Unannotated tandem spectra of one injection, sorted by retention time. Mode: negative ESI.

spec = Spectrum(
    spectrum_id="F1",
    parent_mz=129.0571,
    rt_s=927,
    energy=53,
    mz_array=np.array([57.079, 65.945, 68.907, 84.944, 91.974]),
    intensity_array=np.array([37, 39, 39, 100, 58])
)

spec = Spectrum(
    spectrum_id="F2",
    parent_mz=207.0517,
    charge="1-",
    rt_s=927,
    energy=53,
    mz_array=np.array([59.375, 59.968, 84.002, 86.698, 90.343, 99.184, 116.561, 201.950]),
    intensity_array=np.array([63, 69, 87, 70, 69, 86, 100, 80])
)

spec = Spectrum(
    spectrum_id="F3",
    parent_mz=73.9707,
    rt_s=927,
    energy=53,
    mz_array=np.array([50.424, 53.206, 64.951, 67.531, 70.163]),
    intensity_array=np.array([85, 77, 91, 90, 100])
)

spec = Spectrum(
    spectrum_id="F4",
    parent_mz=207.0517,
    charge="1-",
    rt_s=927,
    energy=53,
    mz_array=np.array([51.116, 51.558, 51.752, 55.443, 64.587, 72.784, 115.578, 134.950, 176.774, 198.878]),
    intensity_array=np.array([72, 74, 84, 71, 95, 78, 89, 93, 85, 100])
)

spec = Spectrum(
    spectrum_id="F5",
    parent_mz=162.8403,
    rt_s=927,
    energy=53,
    mz_array=np.array([71.942, 126.091, 134.884, 162.841]),
    intensity_array=np.array([66, 67, 76, 100])
)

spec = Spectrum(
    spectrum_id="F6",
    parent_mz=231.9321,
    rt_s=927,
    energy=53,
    mz_array=np.array([50.970, 68.841, 73.605, 98.360, 152.162, 154.755, 164.039]),
    intensity_array=np.array([72, 77, 66, 76, 74, 70, 100])
)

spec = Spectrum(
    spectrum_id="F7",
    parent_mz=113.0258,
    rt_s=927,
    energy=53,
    mz_array=np.array([56.045, 68.996, 79.958]),
    intensity_array=np.array([7, 100, 9])
)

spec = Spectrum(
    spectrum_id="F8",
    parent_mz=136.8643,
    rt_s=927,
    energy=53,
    mz_array=np.array([55.327, 55.783, 68.437, 93.035, 102.182, 107.389, 129.795, 136.864]),
    intensity_array=np.array([16, 15, 21, 100, 23, 19, 19, 67])
)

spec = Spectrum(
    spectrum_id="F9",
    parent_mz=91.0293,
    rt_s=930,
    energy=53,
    mz_array=np.array([51.612, 59.870, 91.030]),
    intensity_array=np.array([26, 27, 100])
)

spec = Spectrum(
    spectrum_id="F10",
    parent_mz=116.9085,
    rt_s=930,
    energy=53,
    mz_array=np.array([71.050, 73.030, 99.927]),
    intensity_array=np.array([29, 32, 100])
)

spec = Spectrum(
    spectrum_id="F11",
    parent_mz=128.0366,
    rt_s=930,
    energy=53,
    mz_array=np.array([57.994, 85.580, 98.501, 128.037]),
    intensity_array=np.array([36, 42, 41, 100])
)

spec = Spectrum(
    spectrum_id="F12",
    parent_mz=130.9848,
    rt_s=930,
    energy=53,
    mz_array=np.array([53.766, 55.810, 61.319, 69.439, 71.159, 74.994, 75.153, 75.380, 85.066, 87.342, 102.990]),
    intensity_array=np.array([27, 31, 30, 29, 28, 66, 28, 29, 67, 34, 100])
)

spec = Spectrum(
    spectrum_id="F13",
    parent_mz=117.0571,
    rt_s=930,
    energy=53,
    mz_array=np.array([53.163, 71.524, 78.672, 81.231, 87.027, 91.426, 99.927]),
    intensity_array=np.array([30, 24, 26, 29, 28, 31, 100])
)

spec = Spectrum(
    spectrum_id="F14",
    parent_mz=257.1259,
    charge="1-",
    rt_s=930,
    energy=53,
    mz_array=np.array([51.336, 53.409, 57.852, 63.580, 66.159, 71.746, 75.269, 112.559, 112.742, 142.063]),
    intensity_array=np.array([47, 45, 62, 56, 48, 52, 56, 59, 63, 100])
)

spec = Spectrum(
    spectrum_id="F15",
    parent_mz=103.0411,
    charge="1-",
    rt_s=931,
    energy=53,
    mz_array=np.array([51.503, 53.663, 54.988, 63.573, 67.113]),
    intensity_array=np.array([83, 76, 93, 99, 100])
)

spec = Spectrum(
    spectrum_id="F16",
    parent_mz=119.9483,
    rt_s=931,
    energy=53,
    mz_array=np.array([61.988, 65.792, 86.533, 108.700]),
    intensity_array=np.array([100, 16, 16, 17])
)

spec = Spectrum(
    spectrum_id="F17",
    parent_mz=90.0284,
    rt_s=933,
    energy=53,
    mz_array=np.array([50.226, 58.969, 77.382, 90.028]),
    intensity_array=np.array([5, 4, 4, 100])
)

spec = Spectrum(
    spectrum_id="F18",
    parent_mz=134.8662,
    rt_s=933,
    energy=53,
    mz_array=np.array([54.038, 75.009, 134.867]),
    intensity_array=np.array([5, 17, 100])
)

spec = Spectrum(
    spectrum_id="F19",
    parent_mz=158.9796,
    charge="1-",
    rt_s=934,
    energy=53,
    mz_array=np.array([63.199, 67.348, 74.532, 84.372, 103.991, 131.986]),
    intensity_array=np.array([39, 45, 39, 35, 74, 100])
)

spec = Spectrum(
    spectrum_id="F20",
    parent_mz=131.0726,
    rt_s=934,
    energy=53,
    mz_array=np.array([51.970, 68.982, 74.994, 85.066, 102.990, 131.073]),
    intensity_array=np.array([35, 39, 47, 71, 100, 60])
)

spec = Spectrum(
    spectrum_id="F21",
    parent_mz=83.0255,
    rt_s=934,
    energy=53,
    mz_array=np.array([50.988, 51.209, 55.018, 59.595, 76.228, 83.026]),
    intensity_array=np.array([35, 34, 29, 38, 41, 100])
)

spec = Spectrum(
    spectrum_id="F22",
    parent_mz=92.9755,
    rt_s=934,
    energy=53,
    mz_array=np.array([53.741, 57.328, 57.759, 60.251, 60.981, 61.306, 72.762, 78.740, 79.347]),
    intensity_array=np.array([76, 79, 78, 75, 100, 81, 88, 85, 97])
)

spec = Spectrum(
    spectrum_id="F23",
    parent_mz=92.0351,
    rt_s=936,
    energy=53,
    mz_array=np.array([51.213, 52.196, 64.346, 82.269, 92.035]),
    intensity_array=np.array([4, 4, 5, 5, 100])
)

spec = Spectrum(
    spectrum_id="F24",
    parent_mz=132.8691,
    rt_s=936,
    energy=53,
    mz_array=np.array([52.767, 65.122, 73.764, 132.869]),
    intensity_array=np.array([7, 9, 8, 100])
)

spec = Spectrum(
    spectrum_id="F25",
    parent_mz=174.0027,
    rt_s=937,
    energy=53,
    mz_array=np.array([52.638, 53.514, 56.569, 60.069, 61.988, 62.129, 70.545, 86.215, 116.421, 168.020]),
    intensity_array=np.array([5, 4, 4, 3, 100, 3, 4, 4, 4, 4])
)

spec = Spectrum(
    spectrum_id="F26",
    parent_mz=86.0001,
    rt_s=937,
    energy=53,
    mz_array=np.array([50.163, 51.363, 51.552, 62.315, 75.995, 86.000]),
    intensity_array=np.array([25, 27, 23, 29, 25, 100])
)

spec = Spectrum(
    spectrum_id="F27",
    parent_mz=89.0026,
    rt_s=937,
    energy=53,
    mz_array=np.array([71.014, 87.009]),
    intensity_array=np.array([100, 55])
)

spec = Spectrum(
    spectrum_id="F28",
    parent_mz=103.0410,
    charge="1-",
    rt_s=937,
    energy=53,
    mz_array=np.array([50.433, 50.962, 51.785, 52.539, 53.498, 67.406, 70.972, 87.352]),
    intensity_array=np.array([80, 90, 77, 79, 81, 84, 97, 100])
)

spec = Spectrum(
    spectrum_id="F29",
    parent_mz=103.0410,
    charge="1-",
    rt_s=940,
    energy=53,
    mz_array=np.array([57.034, 59.014, 73.030, 103.041]),
    intensity_array=np.array([54, 100, 84, 82])
)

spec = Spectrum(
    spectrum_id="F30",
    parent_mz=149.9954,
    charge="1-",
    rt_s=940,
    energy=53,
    mz_array=np.array([51.043, 66.081, 78.099, 106.006, 149.996]),
    intensity_array=np.array([63, 68, 85, 100, 100])
)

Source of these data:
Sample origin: Rattus norvegicus
Mass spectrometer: Thermo Q Exactive Orbitrap
Dose: 15 mg/kg/day
Material: serum
Time: 3 weeks treatment
Health: control (group housed)
Treatment: fluoxetine
This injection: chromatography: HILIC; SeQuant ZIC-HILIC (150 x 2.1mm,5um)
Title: Potential serum metabolite markers and predictive features of depressive-like behavior and effective fluoxetine treatment in chronically socially isolated rats
